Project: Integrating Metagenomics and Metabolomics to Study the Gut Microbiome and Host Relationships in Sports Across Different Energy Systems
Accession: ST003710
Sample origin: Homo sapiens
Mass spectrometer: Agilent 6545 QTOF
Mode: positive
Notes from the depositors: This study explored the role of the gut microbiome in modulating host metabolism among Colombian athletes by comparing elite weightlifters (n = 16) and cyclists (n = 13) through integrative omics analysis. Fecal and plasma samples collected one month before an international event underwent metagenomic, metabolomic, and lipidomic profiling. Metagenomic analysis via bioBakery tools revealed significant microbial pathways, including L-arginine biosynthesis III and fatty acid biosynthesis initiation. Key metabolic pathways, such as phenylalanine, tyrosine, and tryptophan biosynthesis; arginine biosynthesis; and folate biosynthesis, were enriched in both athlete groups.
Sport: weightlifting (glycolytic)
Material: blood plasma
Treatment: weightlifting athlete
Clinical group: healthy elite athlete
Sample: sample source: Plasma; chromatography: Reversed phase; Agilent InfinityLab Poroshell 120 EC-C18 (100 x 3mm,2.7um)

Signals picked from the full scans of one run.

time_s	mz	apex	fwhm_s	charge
902	645.498	6.1e3	6	1
902	773.650	2.9e3	20	-
902	924.291	1.9e3	6	-
902	731.544	1.5e3	36	-
903	363.312	3.3e3	5	-
903	501.394	3.2e3	10	-
903	541.388	3.0e3	8	-
903	445.368	2.3e3	17	-
903	557.381	2.1e3	26	-
903	371.227	1.5e3	8	-
904	489.356	7.2e3	8	1
904	71.086	6.3e3	8	-
904	111.117	5.4e3	7	-
904	475.339	4.8e3	5	-
904	559.398	3.6e3	26	-
904	531.367	3.4e3	6	-
904	507.272	3.4e3	7	-
904	517.388	2.9e3	16	-
904	67.054	2.5e3	5	-
904	601.481	2.5e3	15	-
904	563.425	2.4e3	8	-
904	589.445	2.2e3	8	-
904	503.335	1.9e3	6	-
904	129.018	1.9e3	50	-
904	277.216	1.9e3	16	-
904	520.435	1.3e3	7	-
905	57.070	7.9e3	5	-
905	123.117	7.3e3	6	-
905	97.101	7.2e3	6	-
905	83.086	7.2e3	5	-
905	81.070	7.0e3	5	-
905	85.101	5.9e3	5	-
905	221.227	5.6e3	4	-
905	487.340	5.4e3	8	-
905	467.374	5.4e3	8	-
905	406.330	4.9e3	9	-
905	137.133	4.4e3	5	-
905	69.070	4.2e3	6	-
905	493.389	4.1e3	8	1
905	461.325	3.3e3	6	-
905	404.313	2.7e3	4	-
905	633.470	2.5e3	4	-
905	492.375	2.3e3	6	-
905	468.383	2.0e3	7	-
905	405.373	1.7e3	18	-
905	553.487	1.7e3	10	-
905	587.454	1.4e3	10	-
906	533.381	8.3e3	4	-
906	628.500	7.5e3	12	-
906	354.337	6.1e3	4	-
906	619.492	5.7e3	11	1
906	279.232	5.6e3	18	-
906	519.404	4.9e3	13	1
906	319.299	3.8e3	10	-
906	477.356	3.4e3	10	-
906	475.378	3.4e3	13	-
906	578.419	3.2e3	6	-
906	485.384	2.8e3	7	-
906	485.354	1.8e3	13	-
906	297.243	1.6e3	11	-
906	591.461	1.6e3	4	-
907	449.363	6.4e3	8	1
907	503.411	6.1e3	5	-
907	515.372	4.6e3	6	1
907	473.324	3.8e3	4	-
907	579.498	3.1e3	19	-
907	776.571	2.8e3	72	-
907	543.402	2.4e3	7	-
907	635.485	2.4e3	10	-
907	425.363	2.2e3	42	-
907	579.423	2.1e3	4	-
907	165.164	1.8e3	5	-
907	740.642	1.7e3	22	-
907	593.476	1.6e3	17	-
907	161.133	1.5e3	6	-
908	496.421	6.7e3	11	1
908	802.537	6.0e3	8	1
908	776.522	4.5e3	7	1
908	852.554	3.8e3	5	-
908	826.564	3.7e3	10	-
908	816.636	3.6e3	11	1
908	779.603	3.6e3	9	-
908	245.227	3.5e3	4	-
908	794.514	3.3e3	8	1
908	822.597	3.2e3	35	1
908	431.352	3.2e3	8	-
908	844.622	2.7e3	8	-
908	739.572	2.6e3	10	-
908	791.627	2.5e3	16	-
908	813.556	2.3e3	5	-
908	283.176	2.2e3	7	-
908	420.320	2.2e3	41	-
908	860.613	2.0e3	6	-
908	859.600	1.9e3	7	-
909	584.474	7.8e3	11	1
909	846.537	7.1e3	53	1
909	820.584	6.4e3	47	-
909	337.201	6.0e3	6	-
909	798.601	5.9e3	41	-
909	463.341	5.5e3	11	-
909	121.101	4.1e3	13	-
909	823.527	3.8e3	23	-
909	552.484	3.4e3	13	-
909	770.512	3.2e3	26	-
909	107.086	3.2e3	10	-
909	799.547	3.0e3	8	1
909	734.612	2.8e3	9	-
909	105.070	2.5e3	20	-
909	755.606	2.5e3	26	-
909	872.552	2.4e3	11	-
909	751.572	2.2e3	7	-
909	559.473	2.1e3	50	-
909	575.467	2.1e3	17	-
909	751.548	2.1e3	50	-
909	752.518	2.0e3	12	-
909	802.579	2.0e3	7	-
909	573.448	1.8e3	10	-
909	175.149	1.8e3	5	-
909	98.972	1.6e3	13	-
909	713.501	1.6e3	8	-
910	774.597	6.9e3	41	-
910	798.631	5.2e3	41	-
910	706.540	4.8e3	71	1
910	147.081	3.9e3	4	-
910	347.280	3.5e3	4	-
910	508.458	3.3e3	14	-
910	753.564	3.0e3	54	-
910	774.643	2.3e3	12	-
910	776.605	1.6e3	5	-
910	151.097	1.5e3	5	-
911	540.447	8.4e3	10	1
911	184.088	3.3e3	16	-
911	724.528	3.2e3	51	-
911	337.330	3.1e3	9	-
911	399.251	2.6e3	41	-
911	788.737	1.6e3	10	-
911	801.618	1.6e3	10	-
912	89.060	3.1e3	52	-
912	327.202	2.1e3	10	-
912	77.039	2.1e3	22	-
912	678.505	2.0e3	18	-
912	824.611	1.9e3	52	-
913	264.269	4.6e3	31	-
913	930.490	3.6e3	112	-
913	805.501	3.4e3	35	-
913	803.497	2.8e3	40	-
914	719.582	2.6e3	8	-
914	371.245	2.1e3	34	-
914	402.358	2.1e3	100	-
914	765.596	2.0e3	10	-
914	465.356	1.6e3	12	-
914	790.667	1.6e3	7	-
914	577.408	1.6e3	4	-
914	795.471	1.5e3	6	-
914	149.035	1.4e3	8	-
914	64.927	1.4e3	6	-
915	239.149	1.9e3	14	-
915	857.718	1.5e3	8	-
916	672.529	3.9e3	9	1
916	652.350	2.9e3	5	-
916	615.459	2.6e3	9	1
916	464.432	2.4e3	14	-
916	775.627	1.8e3	10	-
916	771.032	1.5e3	20	-
916	720.548	1.4e3	13	-
916	844.613	1.4e3	5	-
916	996.463	1.4e3	14	-
917	452.395	5.1e3	11	-
917	539.430	2.3e3	14	-
917	447.405	2.2e3	11	-
917	87.937	1.7e3	19	-
917	913.525	1.7e3	14	-
917	487.340	1.5e3	11	-
917	861.496	1.4e3	12	-
917	860.613	1.3e3	18	-
918	535.398	6.9e3	5	-
918	299.258	2.3e3	5	-
918	195.123	2.3e3	15	-
918	224.129	2.2e3	19	-
918	522.424	1.8e3	11	-
918	478.349	1.4e3	16	-
918	816.700	1.3e3	6	-
918	926.486	1.3e3	16	-
919	455.374	5.0e3	6	-
919	600.483	3.7e3	7	-
919	419.351	2.6e3	17	-
919	910.510	2.6e3	88	-
919	352.340	1.8e3	61	-
919	431.352	1.7e3	9	-
919	391.343	1.6e3	10	-
919	656.496	1.5e3	16	-
919	802.586	1.4e3	13	-
920	628.502	5.4e3	7	-
920	509.382	5.4e3	5	-
920	798.632	4.1e3	6	-
920	403.378	2.8e3	14	-
920	805.619	2.8e3	8	-
920	477.356	2.7e3	5	-
920	771.524	2.1e3	26	-
920	813.738	1.9e3	10	-
